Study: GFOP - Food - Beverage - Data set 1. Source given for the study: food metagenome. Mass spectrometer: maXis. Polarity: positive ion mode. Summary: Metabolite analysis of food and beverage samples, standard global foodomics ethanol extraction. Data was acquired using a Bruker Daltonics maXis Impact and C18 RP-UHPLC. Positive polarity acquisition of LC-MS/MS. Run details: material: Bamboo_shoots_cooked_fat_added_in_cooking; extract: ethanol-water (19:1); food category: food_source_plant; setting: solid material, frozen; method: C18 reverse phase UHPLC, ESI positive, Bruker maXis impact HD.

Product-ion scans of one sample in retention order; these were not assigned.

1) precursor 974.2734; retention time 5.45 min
{"peak_mz": [974.270,971.346,729.200,728.194,710.180,686.191,344.082,343.077,342.156,308.094,177.054,109.025], "y": [100,3,6,26,3,5,3,4,4,4,18,4]}

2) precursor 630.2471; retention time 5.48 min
{"peak_mz": [525.208,524.209,524.146,500.130,443.074,419.167,418.169,416.159,324.124,312.124,213.088,206.079,132.041,108.053,107.050], "y": [7,19,6,5,5,17,45,8,10,35,5,8,6,24,100]}

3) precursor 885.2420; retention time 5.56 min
{"peak_mz": [885.242,579.145,343.079,178.055,177.056,120.082,107.049], "y": [100,5,17,4,13,4,5]}

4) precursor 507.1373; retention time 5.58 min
{"peak_mz": [403.099,402.100,401.096,384.071,307.055,282.059,236.072,107.051], "y": [4,26,100,10,8,4,6,29]}

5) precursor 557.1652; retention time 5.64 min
{"peak_mz": [178.059,177.055,169.049,145.029], "y": [12,100,21,23]}

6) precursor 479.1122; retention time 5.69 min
{"peak_mz": [479.112,363.084,362.083,358.081,357.076,335.262,331.090,330.089,329.080,304.266,302.093,301.089,122.032,121.029,107.050], "y": [100,5,7,11,45,7,10,37,17,12,5,21,5,81,12]}

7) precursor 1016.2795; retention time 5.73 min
{"peak_mz": [1016.278,730.192,729.198,728.197,710.182,342.147,308.092,229.071,177.055,109.029], "y": [100,3,9,29,3,4,3,5,13,3]}

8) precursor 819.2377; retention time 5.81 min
{"peak_mz": [476.147,434.125,389.104,326.101,309.096,308.092,307.081,306.076,285.078,281.085,276.066,214.050,202.050,177.056,169.049,137.061,121.027,109.028], "y": [7,5,5,14,20,100,5,9,5,11,13,4,6,12,32,5,9,5]}

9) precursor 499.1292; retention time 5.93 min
{"peak_mz": [499.130,482.118,481.118,472.131,471.133,457.119,455.139,455.105,453.127,445.134,444.139,443.140,438.120,437.128,429.125,428.125,426.120,425.132,416.133,410.120,378.098,377.089,361.096,349.096,333.101,210.066,197.060,121.029], "y": [100,1,1,3,8,1,2,1,1,2,7,14,1,1,1,1,1,1,2,2,2,1,2,3,1,1,3,1]}

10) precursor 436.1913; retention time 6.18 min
{"peak_mz": [342.152,330.153,236.110,224.106,213.092,108.053,107.049], "y": [12,9,9,12,13,5,100]}

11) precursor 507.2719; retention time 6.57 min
{"peak_mz": [337.267,336.262,335.259,261.222,247.053,184.075,173.022,155.012,149.136,145.101,135.116,133.102,124.997,121.100,109.102,104.106,98.984,95.084,93.071,91.056,86.095,81.070], "y": [7,33,100,11,6,42,12,20,10,8,5,8,8,6,12,12,11,6,9,8,5,7]}

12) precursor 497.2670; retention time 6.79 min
{"peak_mz": [477.195,475.200,474.204,473.199,458.241,457.235,455.191,439.220,377.269,338.278,337.275,337.203,335.252,240.244,228.978,195.005,184.072,147.114,123.116,120.967], "y": [5,4,22,79,23,100,4,14,9,11,44,10,7,4,10,13,5,4,5,14]}

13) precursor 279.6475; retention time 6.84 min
{"peak_mz": [258.040,228.978,217.986,216.980,210.969,198.969,190.966,185.075,184.074,184.039,180.959,172.951,163.016,162.948,154.941,149.014,139.031,136.931,133.065,131.001,124.999,118.922,112.992,104.108,86.098], "y": [6,15,6,34,6,24,14,6,100,4,21,17,8,14,20,22,15,24,24,18,19,5,20,34,8]}

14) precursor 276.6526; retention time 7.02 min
{"peak_mz": [258.042,228.980,216.979,214.941,210.971,198.967,184.074,180.959,172.952,162.947,154.939,149.009,139.034,131.002,124.999,112.993,105.112,104.107], "y": [12,20,39,12,17,40,100,28,21,20,13,13,17,24,31,29,14,22]}

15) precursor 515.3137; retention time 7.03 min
{"peak_mz": [515.314,478.328,460.253,459.249,313.275,184.073,146.982,104.108], "y": [5,9,14,100,25,5,17,41]}

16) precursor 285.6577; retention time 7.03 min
{"peak_mz": [228.982,216.980,210.968,198.970,190.963,185.075,184.073,184.012,180.957,172.952,167.022,162.947,154.940,149.014,139.033,136.929,131.001,125.001,118.920,112.992,104.107], "y": [14,25,20,29,13,11,100,8,23,10,13,21,19,9,10,29,24,28,7,21,62]}

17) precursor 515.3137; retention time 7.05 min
{"peak_mz": [515.312,478.330,460.253,459.249,313.274,184.073,146.983,104.107], "y": [4,5,16,100,23,17,20,38]}

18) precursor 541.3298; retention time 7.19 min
{"peak_mz": [541.326,539.320,538.819,504.346,486.268,485.264,339.289,184.073,146.983,104.107], "y": [8,100,5,6,9,55,11,10,9,27]}

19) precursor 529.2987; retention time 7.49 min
{"peak_mz": [529.300,526.338,395.278,353.264,350.254,341.307,339.293,265.253,247.244,228.204,227.202,199.021,163.003], "y": [100,2,3,10,1,3,2,1,1,4,7,1,1]}

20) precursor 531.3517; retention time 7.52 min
{"peak_mz": [531.352,339.283,184.073,104.107], "y": [100,3,12,3]}

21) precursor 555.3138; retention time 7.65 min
{"peak_mz": [555.314,553.358,552.362,379.286,368.328,367.318,184.076], "y": [100,13,23,11,8,13,4]}

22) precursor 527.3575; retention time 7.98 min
{"peak_mz": [527.355,184.072], "y": [100,4]}

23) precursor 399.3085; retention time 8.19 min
{"peak_mz": [399.309,232.078,231.079,175.015], "y": [100,2,10,18]}

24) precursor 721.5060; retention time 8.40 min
{"peak_mz": [721.504,719.462,577.514,551.508,184.076], "y": [100,2,4,3,6]}

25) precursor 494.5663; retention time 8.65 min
{"peak_mz": [494.565,184.072], "y": [100,4]}

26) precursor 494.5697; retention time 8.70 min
{"peak_mz": [494.567,184.076], "y": [100,10]}

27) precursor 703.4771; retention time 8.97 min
{"peak_mz": [703.473,701.477,603.536,391.249,335.220], "y": [100,8,12,5,8]}

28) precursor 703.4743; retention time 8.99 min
{"peak_mz": [703.474,603.535,287.106], "y": [100,19,5]}

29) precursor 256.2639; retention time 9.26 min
{"peak_mz": [256.263,238.252,112.106,98.098,97.101,84.081,70.066,69.070], "y": [100,18,5,7,5,17,5,5]}

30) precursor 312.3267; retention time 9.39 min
{"peak_mz": [312.327,88.077], "y": [100,11]}
